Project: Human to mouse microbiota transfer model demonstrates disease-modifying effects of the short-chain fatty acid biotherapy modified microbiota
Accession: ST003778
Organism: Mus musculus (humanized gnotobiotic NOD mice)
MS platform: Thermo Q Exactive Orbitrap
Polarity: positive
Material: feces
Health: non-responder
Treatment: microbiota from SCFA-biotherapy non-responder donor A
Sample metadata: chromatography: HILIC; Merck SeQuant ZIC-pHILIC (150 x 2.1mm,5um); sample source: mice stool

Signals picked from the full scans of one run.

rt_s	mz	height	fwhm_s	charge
296	444.2605	2.9e6	44	1
296	395.1820	2.4e6	14	-
296	325.1765	1.9e6	30	-
296	245.1387	1.7e6	9	-
296	442.1978	1.5e6	12	-
296	375.1558	1.4e6	27	-
296	213.1242	1.3e6	13	-
296	367.1871	1.1e6	49	-
296	275.1613	1.1e6	12	-
296	349.1750	1.0e6	31	-
296	361.1979	1.0e6	14	-
297	222.1130	2.4e6	18	-
297	335.1606	2.4e6	48	-
297	209.1181	2.4e6	5	-
297	323.1604	2.3e6	84	-
297	378.1515	2.1e6	32	-
297	389.1712	2.1e6	17	-
297	431.2153	1.8e6	9	-
297	257.1501	1.7e6	11	-
297	358.1982	1.7e6	17	-
297	244.2018	1.6e6	15	-
297	341.1950	1.2e6	13	-
297	450.2238	1.2e6	17	-
297	329.1147	1.2e6	64	-
297	344.1838	1.0e6	7	-
297	444.2135	1.0e6	11	-
297	343.1875	9.9e5	37	-
298	279.1347	3.8e6	76	-
298	359.2290	3.5e6	12	-
298	296.1621	2.1e6	12	-
298	442.3170	1.9e6	22	-
298	337.1769	1.7e6	23	-
298	423.1785	1.5e6	10	-
298	380.2646	1.4e6	11	-
298	452.2394	1.2e6	10	-
298	355.1869	5.1e6	19	1
298	450.1765	3.5e6	21	-
298	232.0974	2.7e6	25	-
298	307.1519	2.7e6	18	-
298	460.2549	2.3e6	14	-
298	479.2142	2.3e6	24	-
298	394.1499	2.2e6	17	-
298	379.1516	2.0e6	22	-
298	376.1381	1.7e6	46	-
298	367.1506	1.7e6	22	-
298	335.1259	1.4e6	21	-
298	369.1666	1.4e6	28	-
298	304.1184	1.4e6	94	-
298	407.1827	1.4e6	15	-
298	325.1399	1.4e6	6	-
298	390.1550	1.3e6	48	-
298	288.1928	1.2e6	25	-
298	389.1991	1.1e6	18	-
298	242.1140	1.1e6	20	-
298	658.1993	1.1e6	27	-
299	239.1499	2.3e6	14	-
299	249.1262	2.0e6	21	-
299	435.2241	1.7e6	32	-
299	365.1714	1.5e6	17	-
299	318.1670	1.5e6	15	-
299	256.1758	1.5e6	13	-
299	293.1502	1.4e6	38	-
299	246.1236	1.1e6	16	-
299	387.1564	9.8e5	12	-
300	295.1658	3.6e6	39	-
300	333.1447	1.7e6	20	-
300	408.2124	1.7e6	22	-
300	273.1236	1.6e6	17	-
300	420.1665	1.6e6	22	-
300	309.1574	1.4e6	24	-
300	405.1681	1.3e6	15	-
300	259.1294	1.1e6	38	-
301	269.1505	2.0e6	23	-
301	186.1129	1.0e6	27	-
302	224.1285	1.3e6	91	-
302	285.1456	1.2e6	92	-
302	518.3494	1.1e6	24	-
302	438.1771	9.9e5	15	-
303	636.5557	1.4e6	36	-
303	332.1501	1.1e6	61	-
303	234.1342	1.0e6	9	-
305	297.1813	2.3e6	36	-
305	357.3008	2.1e6	30	-
305	348.1440	1.7e6	10	-
305	451.1784	1.3e6	32	-
305	418.2049	1.1e6	17	-
306	217.1550	3.5e6	31	-
306	210.1130	3.2e6	36	-
306	506.2797	3.1e6	32	-
306	381.1176	2.1e6	26	-
306	353.1713	1.8e6	44	-
306	395.3003	1.2e6	25	-
306	288.1219	9.9e5	4	-
307	435.1801	1.2e6	18	-
307	393.1673	1.1e6	12	-
307	404.1719	1.1e6	48	-
308	300.2901	1.0e6	44	-
308	239.1393	4.2e6	23	-
308	278.1967	1.2e6	30	-
308	245.2267	1.1e6	24	-
308	301.1190	1.0e6	7	-
309	436.1607	1.3e6	72	-
310	377.2671	2.1e6	22	-
310	448.1616	1.3e6	17	-
311	232.1547	1.3e6	24	-
312	377.1921	2.4e6	30	-
312	379.1022	1.3e6	86	-
313	408.3115	1.5e6	25	-
313	392.1341	1.2e6	21	-
314	304.2123	2.2e6	19	-
314	283.1292	1.7e6	27	-
315	377.1704	2.6e6	57	-
315	310.1644	1.0e6	29	-
316	324.1578	2.1e6	25	-
316	171.1131	2.0e6	92	-
316	274.1768	1.2e6	25	-
316	350.1743	1.1e6	13	-
316	313.1768	1.0e6	11	-
317	365.1419	1.4e6	27	-
317	520.3386	1.2e6	34	-
317	271.1122	1.2e6	34	-
317	286.1415	1.1e6	36	-
317	254.1387	1.1e6	86	-
318	236.1133	1.3e6	21	-
318	215.1393	1.1e6	11	-
318	300.1570	1.1e6	24	-
318	311.1604	2.8e6	66	-
318	327.1550	2.2e6	43	-
318	522.3555	1.3e6	38	-
319	624.4477	2.4e6	49	-
319	476.4108	1.1e6	35	-
320	459.3828	2.3e6	47	-
320	220.0897	1.6e6	14	-
320	443.3804	1.5e6	59	-
320	316.1549	1.0e6	30	-
321	290.1136	1.2e6	9	-
321	315.1556	1.0e6	5	-
322	329.1713	1.3e6	82	-
323	482.3297	1.8e6	52	-
323	447.1775	1.2e6	40	-
323	253.1801	1.2e6	71	-
324	217.1075	1.2e6	62	-
325	319.1659	1.1e6	8	-
326	386.2170	1.1e6	44	-
327	382.1197	1.3e6	31	-
328	455.3523	2.9e6	59	-
328	439.3574	3.4e6	55	-
328	193.1228	2.8e6	67	-
328	471.3476	2.3e6	30	-
328	491.3738	2.1e6	56	-
328	246.1703	1.9e6	64	-
328	194.1181	1.2e6	59	-
328	209.1541	1.1e6	22	-
328	177.0551	1.0e6	47	-
332	383.1542	1.1e6	29	-
333	479.2133	1.0e6	5	-
333	475.3779	9.8e5	39	-
335	423.3627	3.6e6	46	1
335	472.3507	1.3e6	9	-
335	440.3609	1.2e6	46	-
335	474.3662	1.0e6	40	-
336	441.2030	1.0e6	30	-
338	138.0916	1.9e6	93	-
338	508.4005	1.4e6	59	-
339	295.0814	9.8e5	7	-
340	350.1223	2.6e6	90	-
340	345.1450	1.1e6	81	-
340	418.1494	1.1e6	25	-
341	121.0649	3.4e6	94	-
342	184.0609	4.2e6	13	-
342	204.1235	1.2e6	56	-
342	419.1827	9.9e5	15	-
343	432.1657	2.5e6	75	-
343	283.1657	1.4e6	54	-
343	271.1658	1.3e6	30	-
343	274.1075	1.2e6	81	-
343	320.1460	1.1e6	27	-
344	255.0865	5.1e6	86	-
344	306.1336	3.8e6	74	-
344	308.1486	2.3e6	35	-
344	332.1825	1.4e6	10	-
344	256.1759	1.1e6	11	-
344	625.4507	1.1e6	51	-
345	366.1536	2.3e6	48	-
345	310.0912	1.4e6	67	-
345	296.1623	1.1e6	32	-
345	273.1450	1.1e6	44	-
346	473.3630	2.7e6	54	-
346	208.0973	2.1e6	39	-
346	310.1646	1.2e6	26	-
346	318.1336	1.1e6	69	-
347	144.1022	2.3e6	48	-
348	453.3444	3.3e6	18	1
348	325.1543	2.9e6	31	-
348	314.1229	2.1e6	64	-
348	171.0655	1.1e6	53	-
348	433.1668	1.1e6	71	-
348	268.0819	1.0e6	40	-
348	248.0921	3.7e6	60	-
348	408.1650	2.3e6	53	-
